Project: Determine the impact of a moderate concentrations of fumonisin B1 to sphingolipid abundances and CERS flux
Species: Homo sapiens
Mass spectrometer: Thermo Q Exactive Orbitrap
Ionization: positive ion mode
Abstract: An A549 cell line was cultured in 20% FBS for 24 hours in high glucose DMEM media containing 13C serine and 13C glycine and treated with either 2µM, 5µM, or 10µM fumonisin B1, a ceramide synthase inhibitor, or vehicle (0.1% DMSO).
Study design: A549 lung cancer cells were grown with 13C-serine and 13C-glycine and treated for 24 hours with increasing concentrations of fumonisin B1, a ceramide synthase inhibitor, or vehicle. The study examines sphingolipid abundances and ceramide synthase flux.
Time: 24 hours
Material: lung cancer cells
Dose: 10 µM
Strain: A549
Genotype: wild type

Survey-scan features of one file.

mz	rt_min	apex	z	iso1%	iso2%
1446.046	11.30	3.8e5	-	-	-
961.540	11.30	3.5e5	-	-	-
1569.153	11.30	3.3e5	-	-	-
392.192	11.31	6.7e5	-	-	-
876.290	11.31	4.9e5	-	-	-
1475.088	11.31	4.5e5	-	-	-
852.552	11.31	4.2e5	-	-	-
1101.812	11.31	3.9e5	-	-	-
657.235	11.31	3.6e5	-	-	-
1593.094	11.31	3.6e5	1	100	-
1444.038	11.31	2.7e5	-	-	-
1771.179	11.32	9.6e5	1	108	-
1645.125	11.32	7.3e5	-	-	-
1795.180	11.32	5.9e5	1	106	57
1669.129	11.32	5.3e5	-	-	-
761.344	11.32	5.1e5	-	-	-
803.372	11.32	4.5e5	-	-	-
1754.151	11.32	4.4e5	-	-	-
998.290	11.33	1.2e6	1	96	70
764.293	11.33	1.2e6	-	-	-
597.488	11.33	1.1e6	1	63	-
704.524	11.33	6.0e5	-	-	-
664.491	11.33	5.8e5	-	-	-
1548.106	11.33	4.3e5	-	-	-
858.279	11.33	1.9e5	-	-	-
888.566	11.34	1.1e6	-	-	-
1456.888	11.34	1.1e6	1	95	77
681.578	11.34	7.3e5	1	57	-
1704.127	11.34	5.0e5	1	94	87
962.042	11.34	3.8e5	2	104	-
721.459	11.35	7.6e5	1	47	-
928.591	11.35	2.5e5	-	-	-
1499.101	11.36	1.5e6	1	94	43
738.542	11.36	1.3e6	1	58	-
1679.133	11.36	7.4e5	1	155	-
368.389	11.36	4.9e5	-	-	-
1707.148	11.36	4.5e5	-	-	-
1633.123	11.36	3.3e5	1	132	-
748.542	11.36	2.6e5	-	-	-
1655.132	11.37	8.2e5	1	94	80
779.538	11.37	8.1e5	-	-	-
736.585	11.37	6.8e5	-	-	-
1496.093	11.37	5.5e5	-	-	-
676.528	11.37	4.6e5	-	-	-
1531.071	11.37	3.9e5	1	96	-
747.563	11.37	7.3e5	-	-	-
1605.102	11.37	5.7e5	1	86	105
1580.113	11.37	5.2e5	1	124	-
1611.134	11.37	4.9e5	-	-	-
519.139	11.37	4.5e5	-	-	-
1708.157	11.38	1.0e6	1	76	-
1502.106	11.38	3.4e5	-	-	-
773.353	11.39	1.2e6	-	-	-
737.640	11.39	1.2e6	-	-	-
686.556	11.39	6.8e5	-	-	-
1599.133	11.39	5.5e5	-	-	-
495.526	11.39	5.5e5	-	-	-
1549.114	11.39	4.8e5	1	118	-
725.324	11.39	4.7e5	-	-	-
693.526	11.39	3.7e5	-	-	-
696.497	11.40	1.6e6	1	40	-
1512.101	11.40	1.5e6	1	75	-
1477.105	11.40	1.4e6	-	-	-
714.543	11.40	1.3e6	1	56	-
542.542	11.40	1.3e6	-	-	-
503.107	11.40	1.2e6	1	42	-
760.628	11.40	1.0e6	1	33	-
937.578	11.40	9.4e5	1	59	-
1275.095	11.40	9.3e5	1	96	-
1483.908	11.40	8.9e5	1	90	-
741.347	11.40	6.9e5	-	-	-
564.523	11.40	5.7e5	-	-	-
1621.123	11.40	5.3e5	-	-	-
489.415	11.40	5.3e5	-	-	-
338.341	11.40	4.6e5	-	-	-
1522.108	11.41	1.6e6	1	113	-
717.563	11.41	1.4e6	-	-	-
874.274	11.41	1.0e6	-	-	-
371.315	11.41	8.2e5	-	-	-
1647.144	11.41	5.0e5	1	144	-
1491.109	11.41	5.0e5	-	-	-
744.316	11.42	1.5e6	-	-	-
831.525	11.42	6.1e5	-	-	-
503.431	11.42	4.7e5	-	-	-
341.305	11.42	4.1e5	-	-	-
1102.810	11.42	3.6e5	-	-	-
521.529	11.43	1.7e6	1	51	-
802.368	11.43	1.1e6	-	-	-
625.551	11.43	7.3e5	-	-	-
1598.132	11.43	5.4e5	-	-	-
626.554	11.43	5.3e5	-	-	-
788.559	11.43	4.8e5	-	-	-
786.505	11.43	4.7e5	-	-	-
1547.099	11.43	7.1e5	-	-	-
842.582	11.43	7.0e5	-	-	-
1441.096	11.43	6.6e5	-	-	-
591.571	11.43	6.0e5	-	-	-
777.564	11.43	4.5e5	-	-	-
764.292	11.44	9.1e5	-	-	-
608.597	11.44	3.9e5	-	-	-
